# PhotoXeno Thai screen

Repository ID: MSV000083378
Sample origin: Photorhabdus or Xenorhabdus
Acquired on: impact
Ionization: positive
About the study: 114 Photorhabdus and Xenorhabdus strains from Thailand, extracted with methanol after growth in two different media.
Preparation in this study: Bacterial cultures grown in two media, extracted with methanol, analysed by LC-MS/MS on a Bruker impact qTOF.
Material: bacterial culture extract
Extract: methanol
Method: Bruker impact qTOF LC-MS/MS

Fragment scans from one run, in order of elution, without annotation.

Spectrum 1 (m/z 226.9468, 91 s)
mz,intensity
103.054,195
108.986,379
109.073,121
109.100,89
121.089,121
123.080,84
138.053,131
139.061,142
140.145,110
158.963,999
160.969,84
215.817,84
223.214,163
225.145,121

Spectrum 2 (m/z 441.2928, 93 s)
mz,intensity
116.070,210
158.964,185
169.134,427
175.034,191
197.129,271
213.088,162
227.104,370
230.114,999
249.061,567
251.140,276
287.043,294
305.054,270
326.171,191
441.298,608

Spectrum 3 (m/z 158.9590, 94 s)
mz,intensity
105.071,99
113.036,90
115.054,746
116.053,111
117.056,672
121.065,68
128.050,74
130.065,999
131.070,189
132.080,403
140.051,105
142.066,389
144.063,76
157.074,80

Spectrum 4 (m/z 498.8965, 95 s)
mz,intensity
148.074,107
155.082,150
175.035,187
187.108,499
215.115,115
230.114,280
249.061,999
260.100,188
264.132,130
269.111,120
273.082,833
298.115,784
299.118,123
303.099,157

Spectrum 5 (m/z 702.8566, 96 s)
mz,intensity
175.034,152
227.079,114
249.061,999
250.063,84
250.116,159
251.101,166
273.082,600
425.130,60
441.297,113
442.302,60
477.196,63
499.153,186
501.190,82
569.302,54

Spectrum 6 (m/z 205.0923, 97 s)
mz,intensity
115.053,338
117.057,227
118.064,999
119.068,77
130.064,186
132.080,198
142.064,186
143.072,363
144.080,274
146.059,676
147.063,62
159.092,99
170.060,102
188.071,90

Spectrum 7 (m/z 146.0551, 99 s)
mz,intensity
104.049,163
105.044,115
115.054,506
116.055,115
117.057,846
118.065,999
120.080,205
128.066,97
129.042,113
141.059,113
142.065,108
143.073,384
144.079,252
146.059,624

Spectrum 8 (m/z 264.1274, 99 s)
mz,intensity
96.043,91
98.059,186
107.048,999
110.070,126
113.070,110
119.049,82
128.106,73
129.101,103
134.027,109
136.075,444
147.111,76
154.073,118
155.081,151
244.166,99

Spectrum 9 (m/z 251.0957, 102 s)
mz,intensity
103.050,455
104.051,326
105.031,382
110.069,494
120.080,999
127.087,415
130.064,427
138.090,298
152.032,618
158.060,797
175.035,808
187.085,348
195.111,421
251.099,679

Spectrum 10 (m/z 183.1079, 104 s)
mz,intensity
97.967,155
115.053,999
116.062,128
117.055,285
117.069,147
118.064,826
121.066,142
130.064,130
132.080,147
138.089,440
142.063,363
143.072,854
144.081,178
146.060,165

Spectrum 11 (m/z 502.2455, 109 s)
mz,intensity
132.102,80
187.108,999
188.110,57
189.088,38
197.129,125
199.071,99
217.082,75
225.123,238
242.150,114
243.133,42
259.108,49
261.144,94
264.132,51
298.140,77

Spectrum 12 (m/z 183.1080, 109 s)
mz,intensity
97.968,419
107.057,164
110.071,368
115.054,518
117.067,150
118.027,160
118.064,999
118.943,211
128.059,153
136.088,177
142.064,153
143.073,293
146.060,205
170.062,188

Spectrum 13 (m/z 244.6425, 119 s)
mz,intensity
116.070,69
120.080,594
129.065,316
129.101,203
130.085,196
141.101,67
147.112,248
169.134,65
197.128,999
198.132,163
217.133,214
225.123,465
226.126,74
226.154,75

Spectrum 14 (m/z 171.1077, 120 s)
mz,intensity
98.095,999
104.049,283
107.054,261
108.079,246
111.985,306
114.041,399
114.091,693
115.052,239
121.074,473
126.089,339
128.059,350
142.066,320
143.073,328
154.066,239

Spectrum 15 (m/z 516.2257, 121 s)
mz,intensity
120.080,37
127.085,57
129.102,29
136.074,47
155.082,157
187.107,92
205.083,56
215.103,27
225.124,35
259.111,70
261.123,380
284.123,28
302.135,999
303.139,120

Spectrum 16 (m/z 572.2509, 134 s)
mz,intensity
120.080,75
147.076,124
187.108,362
217.133,89
251.139,999
252.142,139
258.108,147
268.092,83
276.120,89
279.134,363
280.137,68
408.176,157
554.245,225
555.248,77

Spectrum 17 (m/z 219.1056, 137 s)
mz,intensity
96.080,164
104.049,162
107.048,999
114.090,175
115.054,119
120.080,438
121.065,167
130.065,288
132.044,131
171.092,119
189.071,271
190.076,185
191.086,895
192.090,372

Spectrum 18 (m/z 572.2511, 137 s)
mz,intensity
185.055,79
187.108,999
217.133,110
251.139,720
252.142,93
258.109,146
268.094,207
279.134,268
286.103,200
331.163,113
367.162,131
408.175,118
428.213,133
554.246,167

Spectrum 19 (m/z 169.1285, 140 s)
mz,intensity
95.059,99
99.054,99
100.031,87
103.053,94
105.045,97
107.058,258
108.067,541
111.985,502
115.056,87
121.075,999
122.082,256
123.086,108
128.051,117
153.997,140

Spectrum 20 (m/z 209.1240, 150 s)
mz,intensity
98.060,33
103.053,27
120.080,30
121.028,999
121.076,81
122.031,96
122.082,48
123.091,32
149.071,39
150.078,63
151.086,121
154.073,28
192.102,46
193.133,180

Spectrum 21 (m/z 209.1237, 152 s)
mz,intensity
95.059,30
96.043,27
98.059,45
121.028,999
121.075,66
122.032,64
122.083,57
123.054,26
149.071,28
150.078,63
151.086,102
177.103,36
192.102,28
193.133,142

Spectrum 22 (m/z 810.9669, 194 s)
mz,intensity
126.054,210
128.070,243
138.054,453
146.081,76
168.066,157
170.081,625
171.084,75
188.092,999
189.095,77
204.087,128
218.066,180
405.150,79
421.146,161
608.227,156

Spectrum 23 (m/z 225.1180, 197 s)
mz,intensity
98.059,29
103.053,26
104.051,22
107.049,31
108.043,29
116.071,27
120.078,38
125.070,999
153.064,41
153.102,173
153.996,35
158.028,45
181.097,361
212.037,83

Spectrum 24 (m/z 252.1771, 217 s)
mz,intensity
95.059,34
114.090,32
121.075,127
122.082,93
123.055,42
123.090,59
149.070,111
149.107,29
150.078,163
151.086,309
177.102,91
191.117,33
193.133,999
194.137,105

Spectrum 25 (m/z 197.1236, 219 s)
mz,intensity
98.060,403
105.069,350
107.047,255
108.080,999
135.088,249
136.110,239
137.105,288
140.070,282
149.108,229
150.125,387
153.078,353
154.075,505
164.107,367
178.121,263

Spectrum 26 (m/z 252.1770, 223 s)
mz,intensity
95.060,31
121.075,98
122.082,87
123.054,51
123.090,46
149.071,83
149.107,27
150.078,127
151.086,326
152.089,36
165.138,29
177.102,71
193.134,999
194.136,114

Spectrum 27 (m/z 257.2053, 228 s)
mz,intensity
100.075,21
110.071,26
114.090,999
115.093,61
130.064,50
132.044,20
142.086,494
143.089,29
158.060,27
171.150,36
185.165,98
188.175,122
213.160,215
214.163,29

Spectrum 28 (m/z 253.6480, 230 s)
mz,intensity
100.075,18
110.071,22
114.090,999
115.093,53
120.080,13
142.085,448
143.088,23
156.077,17
171.149,30
185.165,77
188.176,120
193.133,27
213.160,188
214.163,21

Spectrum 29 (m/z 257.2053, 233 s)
mz,intensity
100.074,16
114.090,999
115.094,65
142.086,565
143.090,32
150.129,19
171.150,26
185.165,100
186.168,12
188.176,120
189.178,12
213.160,240
214.162,35
241.154,13

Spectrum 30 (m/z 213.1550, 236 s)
mz,intensity
97.074,288
98.059,370
103.053,924
105.069,493
114.091,416
120.080,999
121.083,570
140.051,190
154.072,213
167.061,270
176.061,170
183.150,254
185.070,362
211.143,336
